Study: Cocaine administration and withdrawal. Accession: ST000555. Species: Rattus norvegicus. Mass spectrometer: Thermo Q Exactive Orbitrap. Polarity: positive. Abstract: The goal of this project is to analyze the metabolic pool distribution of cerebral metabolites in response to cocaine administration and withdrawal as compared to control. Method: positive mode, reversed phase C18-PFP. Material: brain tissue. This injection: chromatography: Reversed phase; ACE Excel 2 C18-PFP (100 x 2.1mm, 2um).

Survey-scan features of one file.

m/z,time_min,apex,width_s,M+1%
931.5,3.45,3.1e4,3,-
729.7,3.46,4.3e4,3,-
130.2,3.47,1.3e5,2,-
208.1,3.47,6.4e4,2,-
131.2,3.47,3.7e4,13,-
652.3,3.47,1.4e5,2,37
849.9,3.47,1.4e5,4,-
732.1,3.47,6.5e4,3,-
326.8,3.47,5.7e4,2,-
337.7,3.47,5.3e4,2,-
318.3,3.47,5.3e4,2,-
726.4,3.47,4.9e4,3,-
166.2,3.48,1.3e5,3,-
313.1,3.49,6.6e4,3,-
732.6,3.49,4.5e4,4,43
822.0,3.49,4.4e4,4,-
925.8,3.49,4.3e4,3,-
897.0,3.49,4.3e4,3,-
396.3,3.49,3.8e4,3,-
768.2,3.49,3.7e4,2,30
565.1,3.49,3.2e4,3,-
758.7,3.49,3.2e4,5,-
299.0,3.49,3.1e4,4,-
693.2,3.49,3.1e4,2,-
766.9,3.49,8.7e4,3,-
449.9,3.49,8.4e4,3,-
602.4,3.49,7.6e4,3,-
708.6,3.49,7.0e4,5,-
606.8,3.49,6.5e4,3,-
580.1,3.49,5.6e4,2,40
607.8,3.49,5.2e4,2,-
425.2,3.49,5.1e4,3,-
759.6,3.49,5.1e4,2,-
957.7,3.49,4.7e4,2,-
669.5,3.49,4.3e4,3,66
800.1,3.49,4.2e4,3,-
758.0,3.49,3.9e4,3,-
416.2,3.49,3.8e4,2,-
683.3,3.49,3.7e4,3,-
468.0,3.49,3.7e4,3,-
774.9,3.49,3.6e4,3,-
417.2,3.49,3.4e4,3,-
684.2,3.49,3.2e4,4,-
862.1,3.49,3.2e4,3,-
655.7,3.49,3.1e4,2,-
394.2,3.49,3.1e4,2,-
593.9,3.50,1.5e5,3,-
359.4,3.50,1.3e5,3,-
382.2,3.50,1.3e5,3,-
603.0,3.50,1.1e5,3,-
136.2,3.50,1.0e5,3,18
604.0,3.50,9.4e4,3,-
331.0,3.50,8.6e4,2,-
785.2,3.50,8.4e4,3,35
447.0,3.50,8.3e4,3,-
314.3,3.50,7.9e4,4,-
312.0,3.50,7.7e4,3,-
766.4,3.50,7.4e4,3,-
537.0,3.50,6.3e4,1,-
605.9,3.50,6.1e4,3,-
424.2,3.50,5.9e4,3,-
134.3,3.50,5.6e4,3,-
775.6,3.50,5.4e4,3,-
818.3,3.50,5.2e4,2,36
632.6,3.50,4.6e4,2,-
352.1,3.50,4.4e4,3,-
240.1,3.50,4.4e4,3,-
332.0,3.50,4.3e4,3,-
608.8,3.50,4.3e4,2,53
847.1,3.50,4.3e4,4,58
415.2,3.50,4.1e4,3,-
426.2,3.50,4.0e4,3,-
436.8,3.50,4.0e4,3,-
330.2,3.50,3.9e4,5,-
743.3,3.50,3.9e4,3,61
241.1,3.50,3.8e4,2,-
772.8,3.50,3.7e4,2,-
316.0,3.50,3.7e4,3,-
691.2,3.50,3.6e4,2,40
824.5,3.50,3.4e4,3,-
745.1,3.50,3.3e4,4,-
885.6,3.50,3.3e4,3,-
358.4,3.50,3.1e4,2,-
742.4,3.50,3.1e4,3,-
737.9,3.51,1.5e5,3,-
179.3,3.51,1.3e5,3,-
250.1,3.51,1.0e5,2,-
255.2,3.51,1.0e5,2,-
423.2,3.51,8.4e4,2,-
202.1,3.51,8.3e4,3,-
298.0,3.51,7.2e4,3,-
315.0,3.51,6.5e4,4,-
376.0,3.51,6.4e4,2,-
215.1,3.51,6.2e4,3,-
579.1,3.51,6.1e4,2,-
270.1,3.51,5.7e4,3,-
249.4,3.51,4.5e4,2,-
434.5,3.51,4.2e4,3,-
427.2,3.51,3.8e4,3,-
882.2,3.51,3.8e4,3,-
239.3,3.51,3.5e4,3,-
295.9,3.51,3.5e4,3,-
756.0,3.51,3.4e4,2,-
564.1,3.51,3.2e4,3,-
445.9,3.51,9.9e4,3,-
589.1,3.51,8.5e4,3,22
588.4,3.51,6.9e4,4,-
448.0,3.51,6.1e4,3,-
444.9,3.51,5.7e4,3,-
329.4,3.51,5.3e4,5,-
285.2,3.51,3.5e4,2,-
947.7,3.51,3.2e4,4,-
920.8,3.51,3.1e4,3,-
329.9,3.52,4.2e4,6,-
289.1,3.52,4.1e4,4,-
117.2,3.53,4.4e4,5,-
859.0,3.53,3.5e4,3,-
850.8,3.53,3.2e4,5,-
214.0,3.54,9.1e4,3,-
260.1,3.54,6.5e4,2,-
686.0,3.54,5.6e4,2,-
140.2,3.54,4.6e4,2,-
209.9,3.54,4.0e4,16,-
211.0,3.54,3.4e4,5,-
186.1,3.54,1.2e5,13,-
696.3,3.54,1.1e5,2,35
859.5,3.54,3.2e4,4,-
348.8,3.55,8.6e4,2,-
895.8,3.55,5.1e4,2,-
340.2,3.55,4.2e4,2,31
817.6,3.55,3.8e4,3,-
188.0,3.55,3.7e4,29,-
389.3,3.55,1.5e5,2,-
390.3,3.55,1.0e5,2,38
218.0,3.55,6.8e4,5,-
416.3,3.56,6.8e4,2,-
630.6,3.56,4.9e4,3,-
399.2,3.56,3.9e4,3,-
223.1,3.56,3.8e4,38,-
209.0,3.58,4.5e4,6,-
842.2,3.58,3.9e4,2,-
765.6,3.58,3.7e4,3,-
970.2,3.58,3.4e4,3,46
287.2,3.58,3.2e4,3,-
208.1,3.58,5.5e4,3,-
854.5,3.58,3.7e4,3,46
468.2,3.58,3.4e4,2,-
848.1,3.58,3.3e4,3,-
378.2,3.58,3.1e4,3,-
343.2,3.59,1.2e5,2,-
759.4,3.59,5.4e4,2,38
344.2,3.59,5.0e4,2,-
372.1,3.59,4.0e4,3,-
346.2,3.59,3.6e4,2,-
764.6,3.60,1.3e5,3,-
306.2,3.60,9.1e4,2,23
807.0,3.60,7.1e4,2,-
221.0,3.60,4.0e4,2,-
892.6,3.60,3.3e4,4,-
347.3,3.60,3.1e4,2,-
853.6,3.61,5.9e4,4,-
224.1,3.61,4.3e4,10,-
370.9,3.61,1.5e5,2,-
380.0,3.61,9.2e4,4,-
740.4,3.61,7.8e4,2,45
381.8,3.61,7.4e4,2,-
868.9,3.61,4.0e4,1,-
828.7,3.62,7.6e4,3,-
688.5,3.62,6.7e4,4,34
362.3,3.62,4.1e4,3,35
745.6,3.63,6.7e4,3,-
951.6,3.63,5.9e4,2,-
438.3,3.63,4.6e4,2,-
959.5,3.63,4.5e4,3,39
688.9,3.63,4.2e4,3,-
852.6,3.63,4.1e4,3,-
824.3,3.63,3.8e4,1,-
318.2,3.63,3.7e4,2,-
421.2,3.63,3.6e4,2,-
994.3,3.63,3.5e4,2,-
896.9,3.63,3.2e4,5,37
813.1,3.63,9.2e4,2,-
162.0,3.63,5.6e4,8,-
377.2,3.63,4.9e4,2,-
861.3,3.63,4.8e4,3,-
891.8,3.63,4.7e4,3,-
304.1,3.63,4.1e4,3,32
518.5,3.63,3.8e4,5,-
745.3,3.63,3.4e4,6,-
145.2,3.64,1.0e5,14,-
207.0,3.64,4.1e4,10,-
176.1,3.65,3.1e4,13,-
394.3,3.66,5.5e4,2,-
273.2,3.66,5.4e4,3,28
235.1,3.66,3.8e4,3,-
268.0,3.66,3.8e4,4,-
635.8,3.66,3.5e4,2,-
352.3,3.66,6.4e4,2,29
767.6,3.66,3.1e4,2,-
489.4,3.67,4.9e4,2,-
